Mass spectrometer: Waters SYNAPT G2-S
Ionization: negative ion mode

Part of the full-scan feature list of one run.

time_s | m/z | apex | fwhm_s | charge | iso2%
7 | 196.884 | 2.7e2 | 17 | - | -
17 | 260.875 | 3.1e2 | 7 | - | -
35 | 146.961 | 7.9e2 | 8 | - | -
36 | 248.897 | 3.2e3 | 6 | - | -
37 | 227.967 | 8.5e2 | 10 | - | -
38 | 145.098 | 1.1e3 | 7 | - | -
39 | 126.003 | 9.7e2 | 4 | - | -
39 | 181.029 | 8.2e2 | 4 | - | -
40 | 212.023 | 2.8e3 | 6 | - | -
40 | 163.025 | 2.6e3 | 7 | - | -
40 | 182.013 | 2.4e3 | 3 | - | -
40 | 466.121 | 2.3e3 | 3 | - | -
40 | 387.112 | 1.8e3 | 5 | - | -
40 | 139.007 | 1.7e3 | 4 | - | -
40 | 217.030 | 1.5e3 | 4 | - | -
40 | 168.031 | 1.1e3 | 4 | - | -
40 | 141.019 | 1.0e3 | 3 | - | -
40 | 503.157 | 8.9e2 | 4 | - | -
40 | 128.035 | 7.7e2 | 5 | - | -
40 | 119.035 | 7.5e2 | 10 | - | -
40 | 338.051 | 7.3e2 | 8 | - | -
40 | 628.166 | 6.5e2 | 3 | - | -
40 | 245.042 | 6.2e2 | 4 | - | -
41 | 373.036 | 3.1e3 | 5 | - | -
41 | 835.274 | 2.8e3 | 5 | 1 | -
41 | 209.066 | 2.7e3 | 4 | - | -
41 | 256.990 | 2.7e3 | 3 | - | -
41 | 347.073 | 2.4e3 | 4 | - | -
41 | 190.018 | 1.8e3 | 5 | - | -
41 | 319.079 | 1.6e3 | 4 | - | -
41 | 113.024 | 1.5e3 | 5 | - | -
41 | 203.103 | 1.4e3 | 4 | - | -
41 | 225.050 | 1.4e3 | 4 | - | -
41 | 267.071 | 1.3e3 | 4 | - | -
41 | 356.095 | 1.3e3 | 3 | - | -
41 | 308.098 | 1.2e3 | 5 | - | -
41 | 355.086 | 1.2e3 | 4 | - | -
41 | 220.083 | 1.2e3 | 4 | - | -
41 | 103.003 | 1.1e3 | 8 | - | -
41 | 648.193 | 1.0e3 | 4 | - | -
41 | 262.057 | 9.2e2 | 5 | - | -
41 | 259.012 | 9.1e2 | 5 | - | -
41 | 211.001 | 8.8e2 | 4 | - | -
41 | 171.006 | 6.7e2 | 9 | - | -
41 | 437.037 | 6.0e2 | 6 | - | -
42 | 111.020 | 3.0e3 | 6 | - | -
42 | 155.009 | 2.9e3 | 3 | - | -
42 | 389.010 | 1.9e3 | 5 | - | -
42 | 144.030 | 1.6e3 | 5 | - | -
42 | 747.259 | 1.4e3 | 5 | - | -
42 | 132.030 | 1.2e3 | 5 | - | -
42 | 316.113 | 1.2e3 | 5 | - | -
42 | 242.078 | 7.3e2 | 8 | - | -
42 | 239.999 | 6.7e2 | 6 | - | -
42 | 298.022 | 5.9e2 | 5 | - | -
42 | 260.088 | 5.1e2 | 8 | - | -
42 | 193.071 | 2.3e2 | 5 | - | -
43 | 106.981 | 1.2e3 | 5 | - | -
43 | 207.050 | 8.4e2 | 7 | - | -
43 | 102.056 | 6.4e2 | 6 | - | -
43 | 285.966 | 5.6e2 | 5 | - | -
44 | 240.018 | 2.1e3 | 4 | - | -
44 | 236.059 | 1.5e3 | 4 | - | -
44 | 337.075 | 1.4e3 | 5 | - | -
44 | 254.033 | 1.3e3 | 8 | - | -
44 | 258.025 | 9.2e2 | 7 | - | -
44 | 146.046 | 8.2e2 | 10 | - | -
44 | 243.017 | 7.8e2 | 4 | - | -
44 | 303.056 | 6.5e2 | 7 | - | -
44 | 194.996 | 6.1e2 | 5 | - | -
44 | 259.093 | 4.6e2 | 8 | - | -
44 | 311.098 | 4.2e2 | 7 | - | -
44 | 213.007 | 3.3e2 | 12 | - | -
46 | 152.986 | 2.2e3 | 6 | - | -
46 | 115.040 | 2.0e3 | 4 | - | -
46 | 327.031 | 1.9e3 | 4 | - | -
46 | 166.996 | 1.8e3 | 6 | - | -
46 | 293.050 | 1.4e3 | 12 | - | -
46 | 235.040 | 1.3e3 | 8 | - | -
46 | 178.018 | 1.0e3 | 8 | - | -
46 | 195.031 | 8.8e2 | 9 | - | -
46 | 252.053 | 7.6e2 | 7 | - | -
46 | 163.061 | 4.9e2 | 5 | - | -
46 | 236.023 | 3.8e2 | 7 | - | -
47 | 351.096 | 3.2e3 | 3 | - | -
47 | 359.022 | 1.5e3 | 6 | - | -
47 | 222.007 | 1.2e3 | 6 | - | -
47 | 208.028 | 1.1e3 | 6 | - | -
47 | 217.034 | 7.2e2 | 7 | - | -
47 | 359.157 | 5.9e2 | 7 | - | -
47 | 381.003 | 5.5e2 | 8 | - | -
47 | 271.004 | 3.6e2 | 6 | - | -
47 | 374.993 | 3.3e2 | 7 | - | -
47 | 258.992 | 2.5e2 | 7 | - | -
48 | 424.046 | 3.3e3 | 4 | - | -
48 | 505.040 | 3.2e3 | 3 | - | -
48 | 521.013 | 2.2e3 | 3 | - | -
48 | 174.041 | 1.7e3 | 5 | - | -
48 | 464.963 | 1.4e3 | 9 | - | -
48 | 540.948 | 9.8e2 | 4 | - | -
48 | 348.923 | 7.4e2 | 10 | - | -
48 | 418.956 | 6.5e2 | 7 | - | -
49 | 458.954 | 2.2e3 | 8 | - | -
49 | 310.967 | 2.1e3 | 6 | - | -
49 | 650.977 | 1.3e3 | 4 | - | -
49 | 111.246 | 1.1e3 | 6 | - | -
49 | 457.936 | 1.1e3 | 6 | - | -
49 | 191.359 | 9.5e2 | 6 | - | -
49 | 191.455 | 8.9e2 | 9 | - | -
49 | 636.007 | 8.7e2 | 3 | - | -
49 | 111.255 | 8.2e2 | 6 | - | -
49 | 332.950 | 7.7e2 | 11 | - | -
49 | 434.957 | 5.5e2 | 7 | - | -
49 | 303.962 | 4.4e2 | 5 | - | -
49 | 687.917 | 4.2e2 | 4 | - | -
49 | 524.974 | 4.1e2 | 9 | - | -
50 | 613.014 | 1.8e3 | 5 | 1 | -
50 | 473.911 | 1.3e3 | 5 | 1 | -
50 | 191.405 | 1.2e3 | 4 | - | -
50 | 111.213 | 1.1e3 | 4 | - | -
50 | 331.945 | 1.0e3 | 6 | - | -
50 | 191.370 | 1.0e3 | 7 | - | -
50 | 492.958 | 1.0e3 | 4 | - | -
50 | 301.971 | 9.8e2 | 6 | - | -
50 | 111.225 | 8.9e2 | 6 | - | -
50 | 433.959 | 8.3e2 | 4 | - | -
50 | 391.966 | 8.3e2 | 6 | - | -
50 | 283.961 | 7.8e2 | 5 | - | -
50 | 597.038 | 7.6e2 | 6 | - | -
50 | 191.425 | 7.3e2 | 6 | - | -
50 | 191.348 | 7.1e2 | 5 | - | -
50 | 175.014 | 6.9e2 | 11 | - | -
50 | 191.304 | 6.6e2 | 6 | - | -
50 | 649.959 | 5.6e2 | 6 | - | -
50 | 191.314 | 5.6e2 | 5 | - | -
50 | 345.961 | 4.2e2 | 13 | - | -
50 | 184.955 | 3.8e2 | 9 | - | -
50 | 620.033 | 3.5e2 | 7 | - | -
50 | 434.951 | 3.3e2 | 8 | - | -
51 | 191.396 | 1.4e3 | 6 | - | -
51 | 191.381 | 9.2e2 | 6 | - | -
51 | 103.040 | 7.9e2 | 9 | - | -
51 | 191.284 | 7.5e2 | 4 | - | -
51 | 191.323 | 6.2e2 | 9 | - | -
51 | 111.238 | 5.0e2 | 5 | - | -
51 | 199.941 | 3.8e2 | 10 | - | -
51 | 399.968 | 3.5e2 | 7 | - | -
52 | 153.030 | 2.9e3 | 5 | - | -
52 | 273.027 | 2.5e3 | 4 | - | -
52 | 690.202 | 1.3e3 | 7 | - | -
52 | 191.444 | 7.7e2 | 6 | - | -
52 | 206.971 | 7.5e2 | 3 | - | -
52 | 428.012 | 5.9e2 | 9 | - | -
52 | 191.420 | 5.7e2 | 13 | - | -
52 | 191.388 | 4.5e2 | 9 | - | -
52 | 279.017 | 3.4e2 | 11 | - | -
52 | 111.111 | 2.2e2 | 7 | - | -
53 | 369.101 | 2.6e3 | 4 | - | -
53 | 189.981 | 1.6e3 | 3 | - | -
53 | 268.049 | 1.5e3 | 6 | - | -
53 | 367.031 | 9.8e2 | 7 | - | -
53 | 271.057 | 9.2e2 | 7 | - | -
53 | 360.983 | 4.8e2 | 7 | - | -
53 | 182.996 | 4.4e2 | 4 | - | -
53 | 114.019 | 3.5e2 | 6 | - | -
54 | 323.042 | 1.3e3 | 4 | - | -
54 | 220.986 | 1.0e3 | 6 | - | -
54 | 191.000 | 1.0e3 | 7 | - | -
54 | 191.435 | 8.1e2 | 9 | - | -
54 | 565.054 | 7.8e2 | 6 | - | -
54 | 218.012 | 6.1e2 | 7 | - | -
54 | 346.070 | 6.0e2 | 4 | - | -
54 | 348.084 | 5.9e2 | 6 | - | -
54 | 403.966 | 5.8e2 | 5 | - | -
54 | 236.025 | 3.9e2 | 8 | - | -
54 | 244.027 | 3.5e2 | 5 | - | -
54 | 426.068 | 3.5e2 | 7 | - | -
54 | 206.049 | 3.2e2 | 7 | - | -
54 | 111.072 | 2.7e2 | 8 | - | -
54 | 191.161 | 2.6e2 | 5 | - | -
54 | 138.971 | 2.3e2 | 7 | - | -
55 | 217.035 | 2.6e3 | 6 | - | -
55 | 247.002 | 1.4e3 | 7 | - | -
55 | 199.024 | 1.3e3 | 5 | - | -
55 | 373.036 | 1.2e3 | 7 | - | -
55 | 489.068 | 9.9e2 | 6 | - | -
55 | 155.036 | 9.6e2 | 7 | - | -
55 | 127.040 | 6.0e2 | 7 | - | -
55 | 181.017 | 5.5e2 | 6 | - | -
55 | 389.006 | 5.3e2 | 11 | - | -
55 | 173.057 | 3.7e2 | 8 | - | -
55 | 446.029 | 3.7e2 | 7 | - | -
55 | 502.047 | 3.6e2 | 9 | - | -
55 | 248.023 | 3.5e2 | 8 | - | -
55 | 234.991 | 2.5e2 | 8 | - | -
57 | 200.986 | 3.1e3 | 5 | - | -
57 | 210.044 | 2.8e3 | 7 | - | -
57 | 168.981 | 1.5e3 | 7 | - | -
57 | 343.076 | 1.3e3 | 5 | - | -
57 | 192.981 | 1.2e3 | 6 | - | -
57 | 265.003 | 1.1e3 | 6 | - | -
57 | 222.992 | 1.0e3 | 7 | - | -
57 | 244.975 | 6.5e2 | 7 | - | -
57 | 189.005 | 5.4e2 | 4 | - | -
57 | 450.023 | 5.2e2 | 6 | - | -
57 | 266.033 | 4.9e2 | 7 | - | -
57 | 150.970 | 4.5e2 | 8 | - | -
57 | 133.050 | 4.3e2 | 6 | - | -
57 | 587.032 | 2.5e2 | 5 | - | -
57 | 567.048 | 2.0e2 | 7 | - | -
58 | 343.027 | 2.1e3 | 9 | - | -
58 | 227.022 | 1.1e3 | 3 | - | -
58 | 408.996 | 8.5e2 | 4 | - | -
58 | 417.944 | 8.0e2 | 9 | 1 | -
58 | 252.017 | 7.8e2 | 6 | - | -
59 | 384.977 | 2.1e3 | 7 | - | -
59 | 347.024 | 1.3e3 | 4 | - | -
59 | 338.048 | 9.2e2 | 8 | - | -
59 | 232.986 | 8.6e2 | 3 | - | -
59 | 292.957 | 4.5e2 | 8 | - | -
60 | 477.121 | 3.3e3 | 4 | 1 | -
60 | 173.093 | 2.7e3 | 4 | - | -
60 | 216.098 | 2.4e3 | 4 | - | -
60 | 245.011 | 1.2e3 | 4 | - | -
60 | 250.038 | 1.0e3 | 3 | - | -
60 | 222.043 | 7.6e2 | 4 | - | -
60 | 350.106 | 7.3e2 | 4 | - | -
60 | 185.044 | 4.7e2 | 6 | - | -
60 | 403.011 | 2.0e2 | 5 | - | -
61 | 181.012 | 2.6e3 | 3 | - | -
61 | 187.072 | 2.1e3 | 4 | - | -
61 | 344.038 | 2.1e3 | 3 | - | -
61 | 195.033 | 1.8e3 | 3 | - | -
61 | 321.081 | 1.7e3 | 4 | - | -
61 | 189.040 | 1.7e3 | 3 | - | -
61 | 257.114 | 1.7e3 | 5 | - | -
61 | 243.062 | 1.5e3 | 3 | - | -
61 | 373.036 | 1.4e3 | 6 | - | -
61 | 141.019 | 1.4e3 | 5 | - | -
61 | 177.040 | 1.0e3 | 4 | - | -
61 | 219.008 | 9.1e2 | 5 | - | -
61 | 368.056 | 8.5e2 | 4 | - | -
61 | 295.059 | 7.9e2 | 8 | - | -
61 | 100.077 | 7.2e2 | 4 | - | -
61 | 146.045 | 6.6e2 | 4 | - | -
61 | 204.051 | 6.5e2 | 4 | - | -
61 | 126.056 | 5.9e2 | 5 | - | -
61 | 133.050 | 5.2e2 | 6 | - | -
61 | 228.996 | 4.2e2 | 12 | - | -
61 | 196.985 | 2.5e2 | 6 | - | -
62 | 102.056 | 2.0e3 | 3 | - | -
62 | 233.012 | 2.0e3 | 3 | - | -
62 | 194.960 | 1.9e3 | 4 | - | -
62 | 622.167 | 1.8e3 | 3 | - | -
62 | 135.030 | 1.8e3 | 6 | - | -
62 | 311.037 | 8.8e2 | 4 | - | -
62 | 151.040 | 8.8e2 | 4 | - | -
62 | 251.002 | 8.1e2 | 8 | - | -
62 | 417.033 | 7.7e2 | 5 | - | -
62 | 169.050 | 4.3e2 | 10 | - | -
62 | 460.073 | 3.5e2 | 7 | - | -
62 | 557.214 | 3.2e2 | 7 | - | -
62 | 234.007 | 3.2e2 | 4 | - | -
62 | 327.003 | 3.1e2 | 11 | - | -
62 | 336.037 | 3.0e2 | 13 | - | -
62 | 314.016 | 2.7e2 | 5 | - | -
62 | 251.014 | 2.5e2 | 6 | - | -
62 | 423.022 | 2.3e2 | 6 | - | -
62 | 258.990 | 2.1e2 | 9 | - | -
63 | 399.935 | 1.7e3 | 7 | 1 | -
63 | 406.960 | 1.2e3 | 11 | - | -
63 | 297.001 | 1.2e3 | 9 | - | -
63 | 615.220 | 1.1e3 | 4 | - | -
63 | 558.984 | 6.6e2 | 11 | - | -
63 | 346.997 | 6.2e2 | 8 | - | -
63 | 470.089 | 6.1e2 | 6 | - | -
63 | 582.168 | 5.7e2 | 9 | - | -
63 | 315.070 | 5.4e2 | 4 | - | -
63 | 424.970 | 4.6e2 | 15 | - | -
63 | 422.933 | 3.9e2 | 10 | - | -
63 | 354.048 | 3.8e2 | 12 | - | -
63 | 314.939 | 3.7e2 | 11 | - | -
63 | 428.941 | 3.5e2 | 10 | - | -
63 | 386.988 | 2.7e2 | 14 | - | -
64 | 390.987 | 1.5e3 | 4 | - | -
64 | 324.074 | 1.2e3 | 4 | - | -
64 | 236.970 | 6.8e2 | 7 | - | -
64 | 402.988 | 6.1e2 | 9 | - | -
64 | 481.058 | 5.2e2 | 4 | - | -
64 | 412.970 | 4.6e2 | 8 | - | -
64 | 335.060 | 4.5e2 | 8 | - | -
64 | 194.991 | 4.2e2 | 21 | - | -
64 | 297.019 | 4.2e2 | 13 | - | -
64 | 151.000 | 2.8e2 | 13 | - | -
64 | 503.031 | 2.2e2 | 9 | - | -
65 | 359.096 | 3.3e3 | 6 | 1 | -
65 | 187.024 | 2.8e3 | 8 | - | -
65 | 285.061 | 2.0e3 | 7 | - | -
65 | 189.040 | 1.8e3 | 5 | - | -
65 | 180.066 | 1.5e3 | 5 | - | -
65 | 190.965 | 1.3e3 | 7 | - | -
65 | 364.124 | 1.1e3 | 5 | - | -
65 | 551.157 | 1.0e3 | 5 | - | -
65 | 143.035 | 9.7e2 | 5 | - | -
65 | 224.997 | 9.1e2 | 5 | - | -
65 | 307.022 | 9.0e2 | 5 | - | -
65 | 231.098 | 6.8e2 | 8 | - | -
65 | 124.007 | 6.8e2 | 14 | - | -
65 | 218.012 | 4.2e2 | 10 | - | -
65 | 405.002 | 2.4e2 | 7 | - | -
66 | 113.024 | 2.5e3 | 9 | - | -
66 | 297.978 | 2.0e3 | 4 | - | -
66 | 201.088 | 1.9e3 | 7 | - | -
66 | 279.071 | 1.8e3 | 5 | - | -
66 | 296.115 | 1.4e3 | 4 | - | -
66 | 217.035 | 1.4e3 | 6 | - | -
66 | 199.006 | 1.2e3 | 5 | - | -
66 | 303.082 | 8.1e2 | 6 | - | -
66 | 218.048 | 7.3e2 | 5 | - | -
66 | 398.067 | 6.8e2 | 5 | - | -
66 | 379.969 | 6.7e2 | 4 | - | -
66 | 253.038 | 6.0e2 | 5 | - | -
66 | 292.049 | 5.7e2 | 8 | - | -
66 | 230.065 | 4.2e2 | 7 | - | -
66 | 236.057 | 3.8e2 | 7 | - | -
66 | 127.040 | 3.8e2 | 9 | - | -
66 | 240.018 | 3.1e2 | 10 | - | -
66 | 344.030 | 2.5e2 | 7 | - | -
66 | 444.077 | 2.4e2 | 7 | - | -
68 | 317.049 | 2.8e3 | 5 | - | -
68 | 354.080 | 2.4e3 | 4 | - | -
68 | 418.107 | 2.1e3 | 5 | - | -
68 | 319.065 | 2.0e3 | 6 | - | -
68 | 396.053 | 1.2e3 | 5 | - | -
68 | 257.027 | 1.1e3 | 8 | - | -
68 | 199.024 | 8.8e2 | 6 | - | -
68 | 286.103 | 6.4e2 | 7 | - | -
68 | 131.035 | 5.7e2 | 7 | - | -
68 | 193.035 | 4.7e2 | 9 | - | -
68 | 296.998 | 4.2e2 | 6 | - | -
68 | 282.063 | 4.0e2 | 9 | - | -
68 | 218.997 | 3.7e2 | 5 | - | -
68 | 679.130 | 3.7e2 | 5 | - | -
68 | 440.088 | 3.5e2 | 11 | - | -
68 | 313.015 | 2.4e2 | 10 | - | -
68 | 465.087 | 2.2e2 | 12 | - | -
69 | 174.077 | 2.3e3 | 5 | - | -
69 | 257.077 | 1.6e3 | 5 | - | -
69 | 501.048 | 9.9e2 | 7 | - | -
69 | 269.026 | 8.2e2 | 8 | - | -
69 | 327.032 | 7.5e2 | 9 | - | -
69 | 272.039 | 6.4e2 | 5 | - | -
69 | 371.018 | 5.6e2 | 7 | - | -
69 | 362.969 | 4.2e2 | 10 | - | -
69 | 128.072 | 3.5e2 | 11 | - | -
69 | 310.057 | 2.6e2 | 15 | - | -
69 | 272.991 | 2.3e2 | 9 | - | -
69 | 157.037 | 2.2e2 | 5 | - | -
70 | 305.050 | 2.6e3 | 7 | 1 | -
70 | 135.056 | 1.1e3 | 3 | - | -
70 | 634.064 | 1.1e3 | 3 | - | -
70 | 299.037 | 1.1e3 | 8 | - | -
70 | 287.039 | 9.0e2 | 6 | - | -
70 | 217.975 | 6.6e2 | 3 | - | -
70 | 173.986 | 6.3e2 | 7 | - | -
70 | 457.152 | 4.8e2 | 4 | - | -
70 | 103.040 | 4.4e2 | 6 | - | -
70 | 165.055 | 4.3e2 | 4 | - | -
70 | 225.052 | 4.1e2 | 6 | - | -
70 | 424.996 | 3.9e2 | 8 | - | -
70 | 358.994 | 3.7e2 | 7 | - | -
70 | 294.063 | 3.0e2 | 13 | - | -
70 | 311.035 | 2.9e2 | 9 | - | -
71 | 481.066 | 3.3e3 | 5 | - | -
71 | 250.058 | 3.2e3 | 4 | - | -
71 | 206.996 | 1.7e3 | 6 | - | -
71 | 130.051 | 1.6e3 | 5 | - | -
71 | 142.051 | 1.4e3 | 5 | - | -
71 | 286.003 | 1.2e3 | 7 | - | -
71 | 357.084 | 1.1e3 | 5 | - | -
71 | 100.040 | 8.8e2 | 5 | - | -
71 | 287.134 | 7.9e2 | 4 | - | -
71 | 340.981 | 7.7e2 | 4 | - | -
71 | 134.047 | 7.0e2 | 3 | - | -
71 | 295.100 | 5.8e2 | 10 | - | -
71 | 300.070 | 5.6e2 | 6 | - | -
71 | 673.083 | 3.3e2 | 11 | - | -
71 | 382.038 | 3.1e2 | 8 | - | -
71 | 312.068 | 2.9e2 | 9 | - | -
71 | 326.016 | 2.8e2 | 11 | - | -
71 | 230.012 | 2.4e2 | 7 | - | -
71 | 186.040 | 2.2e2 | 8 | - | -
71 | 639.673 | 2.1e2 | 10 | - | -
72 | 192.981 | 2.7e3 | 4 | - | -
72 | 302.086 | 2.3e3 | 4 | - | -
72 | 546.089 | 1.3e3 | 4 | - | -
72 | 101.024 | 1.3e3 | 9 | - | -
72 | 179.035 | 8.2e2 | 6 | - | -
72 | 223.995 | 5.9e2 | 3 | - | -
72 | 197.045 | 4.7e2 | 3 | - | -
